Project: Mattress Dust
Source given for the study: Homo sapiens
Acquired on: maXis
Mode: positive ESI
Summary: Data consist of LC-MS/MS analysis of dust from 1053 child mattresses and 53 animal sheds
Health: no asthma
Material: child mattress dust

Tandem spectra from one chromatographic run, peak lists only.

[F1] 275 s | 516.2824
strong [>30%]: 516.2838. medium [5-30%]: 133.0836 513.2658. weak [<5%]: 144.0767 166.0906 177.1105 188.1026 221.1396 513.7630 514.2679.

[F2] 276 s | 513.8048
strong [>30%]: 133.0854 144.0754 166.0898 177.1134 188.0948 240.1073 491.2590.

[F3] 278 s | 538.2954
strong [>30%]: 538.2950. weak [<5%]: 166.0932 177.1093 210.1119 535.7736 536.2886.

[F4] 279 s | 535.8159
strong [>30%]: 102.0659 133.0840 144.0749 166.0911 177.1121 221.1393.

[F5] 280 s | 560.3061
strong [>30%]: 560.3087. medium [5-30%]: 144.0757. weak [<5%]: 133.0852 166.0875 177.1127 210.1147 557.2928 557.8052.

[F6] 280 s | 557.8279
strong [>30%]: 133.0852 144.0741 166.0896 177.1109 178.1102 221.1401. medium [5-30%]: 188.1002 349.1840.

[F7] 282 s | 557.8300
strong [>30%]: 133.0862 144.0734 177.1100 233.0753.

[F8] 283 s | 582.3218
strong [>30%]: 582.3228. medium [5-30%]: 133.0821 144.0773 177.1129. weak [<5%]: 166.0875 188.1082 210.1147 221.1355 579.8078 580.3187.

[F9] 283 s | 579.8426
strong [>30%]: 133.0840 144.0733 166.0866 177.1121 188.1027 221.1375 393.2096.

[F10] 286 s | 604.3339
strong [>30%]: 604.3339. medium [5-30%]: 133.0867 144.0772 166.0896 602.3359. weak [<5%]: 177.1078.

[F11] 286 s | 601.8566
strong [>30%]: 133.0853 144.0751 177.1121 188.1013.

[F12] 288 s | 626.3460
strong [>30%]: 626.3460. medium [5-30%]: 133.0840. weak [<5%]: 144.0757 166.0890 177.1104 188.0967 623.3256 623.8417.

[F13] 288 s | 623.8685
strong [>30%]: 133.0847 144.0743 177.1121 188.1017.

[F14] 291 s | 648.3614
strong [>30%]: 648.3600. medium [5-30%]: 133.0835 144.0746 188.0981 645.3525.

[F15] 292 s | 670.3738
strong [>30%]: 670.3746. medium [5-30%]: 133.0826 144.0769 177.1119 210.1161.

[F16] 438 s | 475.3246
strong [>30%]: 475.3241. medium [5-30%]: 205.0510 369.1426 387.1463 405.1631 432.1398. weak [<5%]: 351.1348.

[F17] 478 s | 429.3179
strong [>30%]: 429.3182. medium [5-30%]: 323.3147 324.3185. weak [<5%]: 322.3134.

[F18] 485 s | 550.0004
strong [>30%]: 473.3432. medium [5-30%]: 133.0853 177.1105 221.1369 407.2000 451.3667 474.3401. weak [<5%]: 144.0771 247.2001 283.1735 291.2357 451.2244 547.3713.

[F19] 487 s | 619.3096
strong [>30%]: 619.3094. medium [5-30%]: 499.3615 617.3727. weak [<5%]: 124.0803 133.0860 165.0881 177.1083 195.0609 500.3595 539.3516 540.3576.

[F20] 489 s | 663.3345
strong [>30%]: 663.3351. medium [5-30%]: 543.3853 661.3954. weak [<5%]: 133.0819 166.0891 177.1107 544.3816 561.3958 583.3764.

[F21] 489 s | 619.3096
strong [>30%]: 617.3643 619.3107. medium [5-30%]: 177.1128 499.3588. weak [<5%]: 121.0626 133.0839 500.3619 574.3301 617.2737.

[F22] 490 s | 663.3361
strong [>30%]: 663.3354. medium [5-30%]: 543.3860 661.3902. weak [<5%]: 544.3923 562.3937 583.3687 622.3892 661.3256.

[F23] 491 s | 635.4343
strong [>30%]: 635.4329. medium [5-30%]: 133.0848. weak [<5%]: 121.0659 144.0745 166.0902 177.1108 247.2053 407.2099 539.4092 553.3105 633.3463.

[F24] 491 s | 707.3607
strong [>30%]: 707.3589. medium [5-30%]: 705.4247. weak [<5%]: 133.0843 587.4044 588.4066 605.4202 606.4163 607.4257 608.4193.

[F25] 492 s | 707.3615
strong [>30%]: 707.3596. medium [5-30%]: 607.4307 705.4263. weak [<5%]: 133.0841 144.0754 228.2012 587.4113 588.4203 605.4252 703.7541.

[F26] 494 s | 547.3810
strong [>30%]: 547.3808. medium [5-30%]: 133.0857 144.0779 177.1085 247.2055 495.2502 545.2838. weak [<5%]: 121.0627 166.0875 363.1787 451.2310.

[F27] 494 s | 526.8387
strong [>30%]: 121.0640 133.0835 144.0794 166.0906 177.1089 221.1398 247.2051 287.1390 407.2082 451.2325 507.2801.

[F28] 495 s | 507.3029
strong [>30%]: 507.3051. medium [5-30%]: 121.0636 133.0840 144.0743 177.1102 243.1147 364.1858 407.2005 437.1429 451.2366 468.2861 504.2998 504.3576 504.8009 505.3041 505.3664. weak [<5%]: 331.1780 496.2647.

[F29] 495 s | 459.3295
strong [>30%]: 459.3281. weak [<5%]: 291.2320.

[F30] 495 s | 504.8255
strong [>30%]: 121.0639 133.0841 166.0892 177.1133 196.0974 243.1180 247.2028 277.0984 291.2346 363.1695 397.1741 401.1435 407.2030 451.2281 502.2533.

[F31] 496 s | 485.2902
strong [>30%]: 485.2912. medium [5-30%]: 133.0839 155.0699 247.2067 291.2326 303.1370 331.1707 363.1726 383.1567 401.1753 407.2034 419.1759 451.2311 482.2804 482.7878. weak [<5%]: 215.0893.

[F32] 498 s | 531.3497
strong [>30%]: 531.3494. medium [5-30%]: 529.3135. weak [<5%]: 177.1117 227.2051 529.8170.

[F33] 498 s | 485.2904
strong [>30%]: 227.1993 485.2888. medium [5-30%]: 133.0892 228.2048.

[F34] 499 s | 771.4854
strong [>30%]: 771.4853. weak [<5%]: 133.0859.

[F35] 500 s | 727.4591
strong [>30%]: 727.4579. weak [<5%]: 726.9980.

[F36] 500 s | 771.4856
strong [>30%]: 771.4869.

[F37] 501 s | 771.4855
strong [>30%]: 771.4836. weak [<5%]: 247.2023.

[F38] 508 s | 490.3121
strong [>30%]: 490.3089. medium [5-30%]: 133.0844 177.1098 333.1924 377.2188 487.2930. weak [<5%]: 102.0678 144.0750 166.0864 188.1031 331.1748 375.1863 481.2577 487.8001.

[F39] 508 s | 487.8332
strong [>30%]: 124.0807 133.0841 144.0733 155.0950 177.1113 221.1418 289.1614 333.1867 481.2577. medium [5-30%]: 121.0641 166.0912 178.1187 247.2068 375.1985 377.2105.

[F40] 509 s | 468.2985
strong [>30%]: 468.2969. medium [5-30%]: 133.0842 144.0721 177.1127 333.1933 465.3134 465.7924. weak [<5%]: 189.0406 221.1357 289.1684 377.2174 385.2489 466.3066.

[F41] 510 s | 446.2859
strong [>30%]: 446.2851. medium [5-30%]: 131.0664 133.0809 144.0780 177.1118 333.1885 437.2408 438.2429 443.2867 443.7800 444.3392.

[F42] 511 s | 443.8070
strong [>30%]: 133.0841 144.0801 166.0873 177.1098 247.2043 375.2017 421.2580.

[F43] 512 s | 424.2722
strong [>30%]: 324.3253 424.2692. medium [5-30%]: 177.1075 233.0704 421.2824.

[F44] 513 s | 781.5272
strong [>30%]: 781.5276.

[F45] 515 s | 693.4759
strong [>30%]: 693.4758. weak [<5%]: 133.0883.

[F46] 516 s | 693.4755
strong [>30%]: 693.4750. weak [<5%]: 133.0867.

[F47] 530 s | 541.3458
strong [>30%]: 541.3445. medium [5-30%]: 133.0862 144.0736 177.1125 340.3185 377.2117. weak [<5%]: 283.2657.

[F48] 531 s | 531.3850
strong [>30%]: 531.3860.

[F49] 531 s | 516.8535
strong [>30%]: 133.0833 144.0734 155.0985 166.0897 177.1101 221.1374 333.1877 375.2050. medium [5-30%]: 117.0932 210.1105 289.1565.

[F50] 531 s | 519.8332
strong [>30%]: 517.3672 519.8318. medium [5-30%]: 144.0752 162.9913 166.0884 359.2123 375.2129 377.2111.

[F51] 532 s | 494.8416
strong [>30%]: 133.0833 144.0749 166.0862 177.1112 221.1348 289.1562 333.1846 375.2090 377.2119.

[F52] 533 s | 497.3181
strong [>30%]: 497.3206. medium [5-30%]: 133.0824 144.0751 333.1864 427.2160 494.8091. weak [<5%]: 177.1094 375.1909 377.2136.

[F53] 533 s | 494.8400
strong [>30%]: 133.0847 144.0761 177.1110 333.1803 377.2129 427.2070 481.2585. medium [5-30%]: 166.0837 188.1006 221.1341 437.2308.

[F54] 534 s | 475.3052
strong [>30%]: 473.3422 475.3059. medium [5-30%]: 144.0716 177.1098 333.1899 377.2201 472.7922.

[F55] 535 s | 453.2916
strong [>30%]: 453.2932. medium [5-30%]: 166.0839 177.1097 377.2199 437.2352.

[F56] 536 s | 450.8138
strong [>30%]: 369.2958. medium [5-30%]: 144.0672 370.3006.

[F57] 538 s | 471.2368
strong [>30%]: 471.2357. medium [5-30%]: 142.9378 391.2827.

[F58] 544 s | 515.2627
strong [>30%]: 515.2622. medium [5-30%]: 142.9375 395.3112. weak [<5%]: 435.3052 436.3107.

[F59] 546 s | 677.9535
strong [>30%]: 133.0848 144.0753 166.0892 177.1143 333.1866 375.1922 377.2090 463.2568.

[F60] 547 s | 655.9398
strong [>30%]: 133.0852 144.0745 166.0872 177.1112 255.2378 377.2175. medium [5-30%]: 183.2104 419.2253.

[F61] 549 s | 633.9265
strong [>30%]: 133.0847 144.0760 177.1120 210.1139 221.1371 333.1885 334.1872 377.2171 378.2166. medium [5-30%]: 102.0697 117.0918 166.0900 197.2213 399.2760 413.2895 463.2378 631.3799.

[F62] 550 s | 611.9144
strong [>30%]: 133.0844 144.0747 177.1121 188.0972 221.1373 333.1860 377.2141 609.3670. medium [5-30%]: 117.0873 131.0710 166.0899 178.1181 289.1639 419.2299 479.2599 609.8601.

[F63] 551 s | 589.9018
strong [>30%]: 133.0855 144.0746 166.0894 177.1119 188.1014 333.1875 377.2130. medium [5-30%]: 102.0683 124.0774 146.0936 178.1162 197.2238 199.0968 221.1389 289.1577 375.2003 421.2319 463.2562.

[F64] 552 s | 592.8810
strong [>30%]: 592.8809. medium [5-30%]: 133.0854 144.0752 166.0875 177.1069. weak [<5%]: 178.1132 221.1340 333.1885 375.1907 377.2117 465.2644 589.8600.

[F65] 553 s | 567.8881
strong [>30%]: 133.0842 144.0744 166.0885 177.1120 221.1358 333.1850 377.2159. medium [5-30%]: 117.0902 178.1161 188.1021 210.1130 265.1665 289.1613 375.2008 400.2670 413.2827 419.2256 421.2390.

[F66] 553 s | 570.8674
strong [>30%]: 570.8669. medium [5-30%]: 133.0851 144.0757 166.0897 177.1107 333.1892. weak [<5%]: 122.0614 221.1373 289.1584 377.2145 378.2219 419.2278 427.2926 463.2464 526.3420 552.3093 569.3181.

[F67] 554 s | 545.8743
strong [>30%]: 133.0839 144.0756 166.0894 177.1118 289.1600 333.1881 377.2126. medium [5-30%]: 102.0638 134.0866 155.1007 188.0993 221.1368 375.2067 378.2247 385.2482 479.2446 481.2555 504.3295.

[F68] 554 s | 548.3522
strong [>30%]: 548.3512. medium [5-30%]: 133.0856 144.0769 177.1105 333.1883. weak [<5%]: 166.0863 188.1020 210.1152 265.1655 289.1609 377.2131 419.2304 421.2366 427.2963 429.2805 457.3171 481.2662 545.3390.

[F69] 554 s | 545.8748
strong [>30%]: 133.0843 144.0760 166.0883 177.1115 333.1890 377.2152. medium [5-30%]: 122.0614 124.0780 146.0965 178.1146 188.1057 210.1135 221.1362 289.1638 375.2011 391.2023 427.3087 525.2839.

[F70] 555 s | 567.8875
strong [>30%]: 133.0825 144.0745 166.0874 177.1115 377.2135 526.3451.

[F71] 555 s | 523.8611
strong [>30%]: 133.0837 144.0753 166.0877 177.1128 221.1385 333.1866 334.1861 377.2135. medium [5-30%]: 146.0905 265.1592 289.1596 303.1445 375.1927 421.2317 422.2442 427.3044 463.2582 481.2622.

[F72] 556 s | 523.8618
strong [>30%]: 133.0847 144.0761 177.1105 289.1609 333.1879 377.2094. medium [5-30%]: 155.0989 166.0871 188.0996 199.0981 221.1390 265.1587 375.1999 378.2159 399.2708 419.2263 421.2330 427.3025.

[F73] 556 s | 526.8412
strong [>30%]: 526.8408. medium [5-30%]: 133.0848 144.0759 166.0878 177.1108. weak [<5%]: 199.0953 210.1115 287.1492 289.1661 333.1879 334.1948 375.1971 377.2141 378.2148 422.2462 427.3001 523.8270 524.3198.

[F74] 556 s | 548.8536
strong [>30%]: 548.8546. medium [5-30%]: 133.0887 177.1095 546.4003 547.3459.
